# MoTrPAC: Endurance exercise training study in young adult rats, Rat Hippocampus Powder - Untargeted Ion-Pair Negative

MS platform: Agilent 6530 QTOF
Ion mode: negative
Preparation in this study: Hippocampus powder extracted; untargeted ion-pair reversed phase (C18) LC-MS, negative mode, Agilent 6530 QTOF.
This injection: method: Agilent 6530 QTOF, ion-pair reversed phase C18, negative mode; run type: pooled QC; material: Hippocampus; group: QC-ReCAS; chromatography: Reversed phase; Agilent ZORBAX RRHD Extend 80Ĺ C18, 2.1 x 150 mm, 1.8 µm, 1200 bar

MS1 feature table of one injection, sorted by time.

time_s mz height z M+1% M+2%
820 670.039 6.5e2 - - -
820 1165.930 5.5e2 - - -
821 759.034 1.8e3 - - -
821 801.049 1.7e3 - - -
821 362.158 1.6e3 - - -
821 879.051 1.4e3 - - -
821 749.043 1.4e3 - - -
821 919.044 1.2e3 - - -
821 913.073 1.1e3 - - -
821 689.030 1.1e3 - - -
821 451.307 1.0e3 - - -
821 985.003 1.0e3 - - -
821 655.010 9.2e2 - - -
821 982.036 8.7e2 - - -
821 430.292 8.4e2 - - -
821 1151.911 6.3e2 - - -
822 821.046 1.9e3 - - -
822 793.049 1.6e3 - - -
822 781.047 1.5e3 - - -
822 853.050 1.5e3 1 79 109
822 687.024 1.2e3 - - -
822 872.046 1.1e3 - - -
822 784.055 1.1e3 - - -
822 683.028 1.1e3 - - -
822 808.057 1.1e3 - - -
822 818.056 9.9e2 - - -
822 933.051 9.6e2 - - -
822 734.044 8.4e2 - - -
823 809.044 1.8e3 - - -
823 777.041 1.7e3 1 62 -
823 753.044 1.5e3 - - -
823 739.034 1.5e3 - - -
823 743.038 1.4e3 1 76 -
823 1122.998 1.4e3 - - -
823 705.029 1.2e3 - - -
823 892.052 1.2e3 - - -
823 277.181 1.1e3 - - -
823 822.066 1.1e3 - - -
823 844.052 1.1e3 - - -
823 704.044 1.1e3 - - -
823 728.026 1.1e3 - - -
823 750.047 1.1e3 - - -
823 679.041 1.0e3 - - -
823 975.050 1.0e3 - - -
823 908.076 9.8e2 - - -
823 933.084 9.8e2 - - -
823 800.055 9.7e2 - - -
823 891.066 9.5e2 - - -
823 898.080 8.5e2 - - -
823 1089.029 7.6e2 - - -
823 643.028 7.3e2 - - -
824 789.039 1.9e3 1 56 -
824 797.048 1.9e3 - - -
824 871.629 1.6e3 1 72 -
824 837.056 1.4e3 - - -
824 816.052 1.2e3 - - -
824 921.066 1.1e3 - - -
824 850.062 1.0e3 - - -
824 943.074 9.0e2 - - -
824 888.061 8.8e2 - - -
824 955.061 8.1e2 - - -
824 627.014 7.9e2 - - -
824 392.292 7.8e2 - - -
824 668.039 7.6e2 - - -
824 945.079 6.1e2 - - -
825 731.022 1.8e3 - - -
825 765.036 1.6e3 - - -
825 755.041 1.5e3 - - -
825 761.041 1.5e3 - - -
825 841.056 1.5e3 - - -
825 567.389 1.4e3 - - -
825 735.038 1.3e3 - - -
825 925.648 1.1e3 - - -
825 911.042 1.1e3 - - -
825 934.084 1.1e3 1 92 -
825 651.028 9.8e2 - - -
825 940.068 9.3e2 - - -
825 886.068 8.4e2 - - -
825 926.070 7.6e2 - - -
825 991.067 6.7e2 - - -
825 914.084 6.4e2 - - -
825 472.004 5.7e2 - - -
826 796.495 2.3e3 1 45 -
826 995.657 2.0e3 1 59 55
826 526.347 1.9e3 - - -
826 863.049 1.5e3 - - -
826 845.042 1.5e3 - - -
826 804.528 1.5e3 - - -
826 770.050 1.5e3 - - -
826 814.050 1.4e3 - - -
826 831.063 1.4e3 - - -
826 881.065 1.3e3 1 84 -
826 758.043 1.3e3 - - -
826 928.063 1.3e3 - - -
826 832.592 1.3e3 - - -
826 947.079 1.3e3 - - -
826 812.043 1.2e3 - - -
826 877.054 1.2e3 - - -
826 826.046 1.2e3 - - -
826 839.043 1.2e3 - - -
